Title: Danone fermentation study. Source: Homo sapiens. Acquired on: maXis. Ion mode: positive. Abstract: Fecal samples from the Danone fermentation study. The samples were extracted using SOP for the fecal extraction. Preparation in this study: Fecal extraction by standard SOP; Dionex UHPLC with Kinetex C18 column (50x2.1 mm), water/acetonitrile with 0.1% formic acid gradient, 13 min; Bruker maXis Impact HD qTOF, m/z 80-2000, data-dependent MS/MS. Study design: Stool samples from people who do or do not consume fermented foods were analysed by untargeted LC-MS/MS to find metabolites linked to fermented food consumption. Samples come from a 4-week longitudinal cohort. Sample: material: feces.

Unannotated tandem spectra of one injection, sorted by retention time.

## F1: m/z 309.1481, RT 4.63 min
309.145 999
162.066 230
147.043 153
137.060 123
161.056 114
133.063 101
215.025 96
179.093 92
163.073 90
123.041 73
235.075 73
249.126 70
267.104 69
161.126 66
157.067 65
291.194 64
149.064 63
233.153 59
207.078 58
201.091 54
273.191 54
307.190 53

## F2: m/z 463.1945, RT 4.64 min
463.193 999
347.108 102
461.212 42
461.301 24
233.076 23
266.172 22
429.106 20
336.148 18
261.108 17
405.026 17
389.091 16
105.035 15
225.154 15
280.263 15
461.147 15
125.094 14
180.010 14
275.207 14
149.054 14
401.233 14
265.191 14
119.084 13

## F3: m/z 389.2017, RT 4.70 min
266.129 999
238.095 520
210.065 322
154.002 238
201.044 208
149.056 201
219.053 148
267.140 115
142.947 109
225.061 107
303.113 104
363.063 104
163.076 97
387.227 97
140.006 90
191.986 88
133.100 85
266.054 79
203.064 76
237.063 74
190.987 72
359.172 70

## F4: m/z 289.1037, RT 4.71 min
289.108 999
83.084 178
215.023 141
142.098 138
119.083 123
203.039 114
278.158 111
113.059 87
273.097 87
277.149 87
121.101 84
162.099 84
168.097 84
173.113 84
251.200 81
274.187 81
178.024 78
258.122 78
187.142 75
255.077 75
97.061 72
107.079 72

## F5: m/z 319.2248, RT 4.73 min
319.223 999
317.136 280
317.207 182
257.799 117
89.058 92
285.060 87
254.852 85
310.696 83
189.041 78
317.176 78
164.111 75
210.055 75
119.058 70
239.114 70
261.116 70
150.049 68
150.062 68
256.170 68
262.108 68
287.225 66
137.061 63
197.050 63

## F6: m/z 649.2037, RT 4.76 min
337.104 999
335.090 308
338.107 196
336.098 82
339.109 35
335.217 34
365.128 22
227.131 20
293.165 19
252.131 19
387.239 18
441.184 18
407.198 18
319.184 18
149.057 17
131.081 17
439.234 16
287.160 15
312.998 15
461.171 15
148.053 14
279.233 14

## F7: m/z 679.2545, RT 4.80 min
365.137 999
337.102 367
366.137 153
338.106 85
337.069 67
243.097 57
335.220 55
233.149 53
367.141 53
269.175 49
367.120 48
677.412 42
677.285 41
677.327 38
660.365 35
186.080 32
620.784 32
371.140 31
623.372 31
307.157 30
364.864 29
386.194 29

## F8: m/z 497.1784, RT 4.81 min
497.178 999
261.112 131
495.199 81
495.296 44
233.080 34
281.167 31
285.072 28
333.201 28
452.815 28
125.106 26
433.246 25
488.249 24
86.096 23
466.005 23
121.102 22
138.059 22
345.704 22
479.329 22
306.178 21
319.097 21
112.075 21
316.214 21

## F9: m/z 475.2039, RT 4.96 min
163.075 999
475.208 734
149.058 627
149.020 553
89.058 245
415.186 235
355.162 225
473.245 201
413.280 164
145.099 161
224.104 158
207.071 151
339.190 151
295.134 144
237.079 137
261.112 137
117.072 134
193.035 134
397.220 134
105.067 131
233.148 131
361.135 131

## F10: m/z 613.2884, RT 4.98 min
613.289 999
611.332 287
365.135 202
245.071 194
227.127 180
453.190 180
319.106 161
427.218 153
425.179 145
611.258 123
553.283 120
438.864 115
157.099 112
397.196 112
167.115 101
131.080 96
197.014 96
337.100 96
426.179 96
301.092 93
347.229 93
500.595 93

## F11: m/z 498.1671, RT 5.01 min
277.069 999
375.146 603
129.051 478
261.109 196
278.068 123
376.150 110
407.767 74
301.095 72
233.062 70
149.061 67
275.096 66
279.073 63
430.182 59
480.329 59
173.134 54
258.098 52
261.060 52
409.124 52
423.890 49
135.084 47
142.049 47
258.126 47

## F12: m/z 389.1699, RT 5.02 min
389.174 999
371.255 199
325.252 177
95.084 138
161.133 138
355.267 133
309.257 121
333.110 112
387.219 112
166.057 107
149.848 99
259.027 99
372.314 99
353.245 97
105.030 95
177.028 90
237.072 90
169.102 87
187.107 87
298.265 85
171.113 78
299.042 78

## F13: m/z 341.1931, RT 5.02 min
163.074 999
105.033 460
341.193 430
339.112 277
339.177 109
149.056 76
297.150 69
119.084 66
213.112 64
277.166 58
83.083 56
243.118 56
182.113 54
263.083 54
225.110 53
110.970 51
135.081 51
101.090 49
150.024 49
164.077 48
129.054 46
215.040 43

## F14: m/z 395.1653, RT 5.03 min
395.166 999
393.225 749
149.063 467
173.078 445
257.102 445
370.210 445
187.153 402
217.073 402
336.203 391
291.124 380
393.350 380
126.044 369
277.145 369
255.092 337
346.102 337
128.109 326
150.026 326
272.140 326
107.084 315
393.264 315
155.073 304
233.116 304

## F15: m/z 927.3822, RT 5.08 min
927.385 999
923.014 171
867.368 156
305.190 82
365.209 62
807.340 60
868.355 59
567.258 50
924.007 45
167.085 42
922.958 36
143.086 35
747.323 34
869.363 34
131.083 34
687.303 29
193.102 29
808.336 26
221.133 25
447.223 23
688.306 22
130.070 21

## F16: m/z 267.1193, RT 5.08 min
267.121 999
183.178 73
164.078 69
211.060 69
211.217 69
245.151 61
131.084 59
163.073 59
254.101 57
79.055 54
174.078 54
197.044 54
207.111 52
235.072 50
156.073 48
221.167 48
183.022 46
258.158 46
215.033 44
219.038 44
265.179 44
83.045 42

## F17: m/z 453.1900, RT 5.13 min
453.192 999
371.211 115
124.073 101
150.060 88
389.707 77
105.073 68
123.087 68
322.128 68
81.071 66
164.971 66
166.118 64
355.229 64
203.026 62
91.051 60
99.046 60
180.111 60
451.166 60
180.078 59
292.246 59
421.327 59
434.321 59
204.177 57

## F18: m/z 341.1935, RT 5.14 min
341.192 999
163.075 320
105.032 205
285.133 57
339.111 45
209.070 34
243.219 32
133.102 31
227.127 27
164.075 25
287.322 25
246.105 24
339.174 21
163.138 20
248.120 18
318.237 18
108.018 18
181.048 18
302.938 18
336.694 18
336.855 18
169.031 17

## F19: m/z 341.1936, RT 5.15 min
341.193 999
163.075 337
105.032 61
285.124 54
339.117 51
287.182 32
164.079 30
286.193 30
339.172 30
145.096 29
163.985 29
271.175 24
149.055 24
303.067 22
161.130 22
209.123 20
319.139 20
237.087 20
339.267 18
105.015 17
165.125 17
193.013 17

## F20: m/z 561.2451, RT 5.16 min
561.245 999
501.229 227
559.309 225
381.184 186
163.076 158
337.110 133
361.236 126
441.205 124
321.107 113
369.191 113
363.213 110
275.159 103
145.102 101
355.210 101
442.208 101
315.193 99
333.157 99
155.086 96
246.082 96
231.148 90
301.144 90
202.199 87

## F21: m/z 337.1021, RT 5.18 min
337.104 999
335.219 151
153.099 12
335.119 12
247.086 10
122.096 9
221.131 9
228.069 9
313.107 8
318.134 8
133.102 7
154.120 7
175.076 7
175.114 7
279.064 7
97.064 7
270.856 7
113.056 7
147.100 7
251.124 7
111.077 6
161.139 6

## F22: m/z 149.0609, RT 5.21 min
149.059 999
105.031 231
77.036 28
133.049 15
108.090 10
140.024 9
106.021 8
132.002 8

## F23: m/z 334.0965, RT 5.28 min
149.059 999
334.097 301
105.033 136
150.063 130
215.023 48
197.011 40
179.001 22
160.991 13
285.063 12
106.035 10

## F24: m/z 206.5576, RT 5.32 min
105.032 999
195.051 269
179.000 262
197.011 207
204.053 133
106.038 114
148.088 98
150.980 90
160.989 63
165.114 61
168.993 58
134.062 54
166.104 54
107.084 47
187.135 46
149.090 42
152.152 40
189.048 39
203.200 37
197.172 33
116.996 32
189.162 30

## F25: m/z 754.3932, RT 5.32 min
440.277 999
299.258 467
441.209 456
441.280 227
337.107 174
422.264 111
300.263 109
442.217 94
268.266 69
149.059 56
442.286 52
379.225 32
334.098 29
301.270 28
216.063 25
440.184 24
441.097 23
215.024 23
423.267 21
315.142 17
752.476 16
269.274 16

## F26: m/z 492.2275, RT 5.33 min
334.097 999
149.059 208
475.107 108
335.099 105
105.033 92
197.012 56
215.023 53
179.002 46
371.080 36
285.065 25
160.991 25
476.108 24
389.095 24
336.093 23
267.055 16
150.063 11
345.066 10
273.080 10

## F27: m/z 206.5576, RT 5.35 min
105.035 999
195.049 281
165.113 242
197.014 233
179.002 205
106.034 131
150.989 126
117.000 120
195.009 96
160.990 94
145.072 76
164.969 76
181.084 72
162.091 70
77.037 67
84.041 67
137.073 67
168.995 65
107.086 61
135.071 57
84.064 54
83.057 52

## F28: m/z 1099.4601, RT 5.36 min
1099.458 999
1039.443 145
919.390 72
1040.439 66
979.420 59
859.363 57
799.344 50
537.282 38
167.084 34
860.379 30
538.299 26
1041.438 26
171.115 25
559.252 24
739.329 24
469.053 23
981.414 23
980.425 23
173.095 20
418.248 20
197.132 18
367.194 18

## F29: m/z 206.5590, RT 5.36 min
105.032 999
165.115 570
179.001 307
160.992 268
150.985 230
106.037 206
197.013 185
204.054 152
186.052 128
195.046 125
148.085 119
123.063 110
166.100 107
149.076 101
189.070 95
156.008 86
170.001 86
116.996 83
93.069 72
124.086 72
149.098 66
151.076 66

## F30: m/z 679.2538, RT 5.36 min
365.135 999
337.104 511
366.138 219
338.107 146
677.447 73
363.120 47
149.060 23
334.102 22
337.049 21
365.226 21
339.113 20
364.120 20
367.138 18
116.114 18
227.127 17
263.202 17
207.143 15
367.211 15
528.732 14
163.078 13
295.235 13
359.146 13

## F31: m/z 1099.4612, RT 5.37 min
1099.459 999
1039.436 145
1040.438 81
859.374 44
979.406 41
919.391 39
1041.439 34
980.420 33
799.347 31
169.098 26
537.285 26
739.333 24
920.391 21
219.117 21
417.245 21
740.329 20
679.305 19
800.405 17
179.085 17
478.269 16
619.277 15
1095.511 15

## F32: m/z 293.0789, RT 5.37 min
293.082 999
149.058 383
275.203 159
291.189 152
276.199 146
175.147 123
123.118 114
137.061 110
269.167 110
120.958 107
151.067 107
175.109 104
123.032 88
192.145 88
111.080 84
137.097 84
166.093 84
129.071 78
209.128 78
158.105 71
277.207 71
167.135 65

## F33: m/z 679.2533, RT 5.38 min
365.136 999
337.104 694
366.141 261
338.108 121
363.122 64
367.149 44
677.435 41
367.245 25
353.239 21
365.064 21
272.770 19
677.373 19
263.236 17
361.241 17
562.388 16
163.113 15
545.381 15
149.058 15
244.992 14
395.186 14
366.883 14
177.111 13

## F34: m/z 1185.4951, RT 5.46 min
1185.496 999
1125.474 101
1126.479 55
1065.454 52
945.419 36
1066.454 32
1005.442 31
885.387 27
129.068 25
169.103 24
563.299 23
503.278 22
175.113 21
179.087 21
1128.479 21
886.406 21
1006.431 21
623.317 20
826.378 20
157.104 18
683.345 18
171.119 18

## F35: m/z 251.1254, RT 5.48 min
251.122 999
195.101 155
136.834 109
220.173 103
153.014 92
152.984 80
194.126 80
249.094 77
142.996 69
178.998 69
195.063 69
105.031 66
140.993 63
111.079 60
190.955 60
209.112 60
233.152 57
105.067 55
234.988 46

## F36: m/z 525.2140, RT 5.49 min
525.206 999
305.098 124
261.107 113
409.126 84
149.060 52
403.173 45
337.105 44
410.127 38
119.087 31
193.156 31
475.293 30
287.090 28
189.018 26
428.164 26
508.088 25
173.138 25
191.074 23
306.110 23
451.481 23
142.072 23
355.150 23
371.227 23

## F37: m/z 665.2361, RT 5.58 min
351.121 999
337.105 772
352.124 197
338.108 162
335.123 39
353.127 36
339.112 13
663.426 11

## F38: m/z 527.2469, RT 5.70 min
527.244 999
511.378 308
133.084 244
177.115 204
471.336 165
267.118 158
507.357 149
105.029 146
197.009 140
467.217 137
329.221 134
267.190 122
351.150 122
149.062 119
524.335 119
85.099 110
512.385 107
512.509 107
203.180 104
223.086 104
291.120 104
400.198 100

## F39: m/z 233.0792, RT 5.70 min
233.079 999
179.007 48
196.124 40
155.072 34
209.066 34
190.972 30
215.139 30
121.062 27
172.132 27
105.027 21

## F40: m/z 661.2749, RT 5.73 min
347.161 999
337.104 412
348.164 219
345.184 141
338.111 111
291.094 99
235.038 52
365.143 43
659.402 38
366.145 37
643.472 35
168.169 33
349.155 31
640.870 31
652.861 30
198.135 30
351.110 30
429.328 30
595.863 30
628.496 30
238.177 29
146.094 28

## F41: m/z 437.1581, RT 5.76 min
437.159 999
145.102 109
435.270 106
337.104 104
308.158 101
185.046 99
163.077 89
148.118 86
121.093 76
398.932 76
435.338 76
421.296 73
165.129 71
237.092 71
382.164 71
123.041 68
308.124 68
131.049 66
431.197 66
350.190 63
114.057 61
143.108 61

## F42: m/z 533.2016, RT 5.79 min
362.128 999
503.138 205
163.075 159
105.033 146
363.132 104
504.141 58
197.012 30
160.992 21
164.078 20
399.109 20
179.000 19
215.022 18
521.145 18
364.127 17
359.079 16
505.139 13
106.036 12

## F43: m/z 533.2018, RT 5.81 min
362.129 999
503.140 216
105.033 150
163.074 118
363.131 80
504.142 69
179.000 36
197.011 35
521.147 32
399.105 24
531.371 18
505.144 17
364.126 17
106.036 14
215.021 13
359.083 12
165.088 10

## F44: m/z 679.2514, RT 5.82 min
337.104 999
365.136 606
338.106 221
366.140 120
676.399 44
676.907 38
339.110 23
367.139 23
677.402 17

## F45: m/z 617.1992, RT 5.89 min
617.200 999
89.057 208
155.086 136
85.099 123
615.338 117
149.096 115
87.043 108
239.146 108
250.814 94
177.108 85
147.085 83
615.271 83
451.229 81
119.084 79
365.135 79
615.386 79
457.214 77
495.162 77
615.061 74
614.305 72
325.236 70
155.062 68

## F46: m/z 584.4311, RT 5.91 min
242.284 999
362.127 302
243.288 176
503.136 63
163.076 48
105.033 28
244.288 23
521.146 21
179.003 21
363.132 20
581.372 20
301.111 16
364.138 16
504.140 16
133.087 13
399.111 12
164.079 10
582.362 10
215.024 10

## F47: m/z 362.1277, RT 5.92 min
163.075 999
105.033 238
164.079 140
362.128 101
301.108 23
197.013 17
106.037 15
215.023 14
165.080 14

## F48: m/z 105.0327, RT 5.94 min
105.033 999
77.038 116
95.048 104
78.041 6

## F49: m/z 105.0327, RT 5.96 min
105.033 999
95.049 106
77.037 100
96.052 8
81.032 7

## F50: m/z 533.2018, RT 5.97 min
362.128 999
163.075 225
503.138 150
105.033 133
363.130 123
399.113 93
504.141 47
301.109 46
197.012 46
149.060 41
521.146 39
179.001 38
215.022 38
381.103 26
160.991 21
164.079 21
364.126 21
400.115 20
522.152 18
319.049 12
351.143 11

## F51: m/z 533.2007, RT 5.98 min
362.128 999
163.075 142
363.131 116
503.138 106
105.033 67
399.111 49
504.140 33
301.107 30
164.078 30
215.023 27
521.148 25
197.013 24
149.059 19
364.124 18
179.001 18
381.104 17
160.991 16
400.115 14

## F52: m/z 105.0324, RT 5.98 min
105.033 999
95.048 104
77.037 103

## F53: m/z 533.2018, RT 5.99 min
362.128 999
363.132 125
163.075 106
503.138 99
105.033 67
399.112 52
504.142 34
301.109 33
521.148 31
197.012 27
364.126 27
215.023 21
179.002 21
381.101 18
160.991 16
319.049 14
522.149 12
164.079 12

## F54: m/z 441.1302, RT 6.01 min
163.075 999
101.069 216
164.077 200
105.033 98
100.111 50
343.151 49
100.076 26
439.343 21
106.036 21
438.290 19
438.790 19
133.100 18
344.166 17
422.288 16
163.114 15
137.099 13
117.072 12
154.051 11
179.087 11
209.132 11
355.259 11
432.760 11

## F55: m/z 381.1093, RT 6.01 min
381.112 999
163.073 284
237.173 133
320.290 123
263.231 113
269.315 103
109.103 100
252.153 100
229.984 97
379.257 91
130.093 87
233.183 87
105.034 84
211.975 81
241.119 81
201.127 78
316.977 78
252.182 74
379.205 74
199.146 71
253.011 71
279.213 71

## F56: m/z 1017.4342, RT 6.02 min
675.289 999
676.293 330
1014.108 250
1013.607 227
677.290 153
1014.616 119
163.074 95
1017.436 91
365.138 79
375.041 62
553.255 62
1015.111 57
497.073 40
693.292 37
294.980 33
859.506 32
1015.624 31
399.111 30
679.360 28
860.033 27
339.154 26
479.061 26

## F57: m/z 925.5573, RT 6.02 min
922.010 999
925.556 462
923.011 212
923.077 154
923.582 150
789.995 101
677.975 96
133.086 74
321.930 56
565.961 52
921.924 47
247.933 40
678.952 32
247.208 30
790.994 29
212.914 29
921.864 29
921.104 27
87.042 26
771.459 24
545.952 24
229.919 23

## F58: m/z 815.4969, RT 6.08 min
815.489 999
813.012 620
813.513 558
133.085 120
89.059 102
177.112 102
221.138 53
812.483 48
247.207 48
291.231 42
265.166 39
811.537 37
87.043 31
804.495 31
805.001 27
199.125 26
243.151 25
812.034 23
451.230 21
121.065 21
175.095 21
365.137 19

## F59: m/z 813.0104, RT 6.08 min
813.010 999
133.085 290
811.036 272
89.059 253
810.537 226
247.206 168
177.112 145
291.233 135
144.077 71
87.042 68
121.064 64
221.139 61
495.254 52
451.231 50
335.259 50
166.089 48
804.501 44
117.091 43
407.205 42
265.167 41
165.093 41
85.100 41

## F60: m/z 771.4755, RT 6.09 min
768.985 999
769.487 897
133.085 244
89.059 191
177.112 166
221.138 137
291.232 104
265.165 86
247.205 75
243.151 75
87.043 65
131.069 62
768.455 60
199.125 57
760.475 55
760.972 53
175.096 53
121.064 41
335.258 40
451.230 40
309.191 39
495.258 37
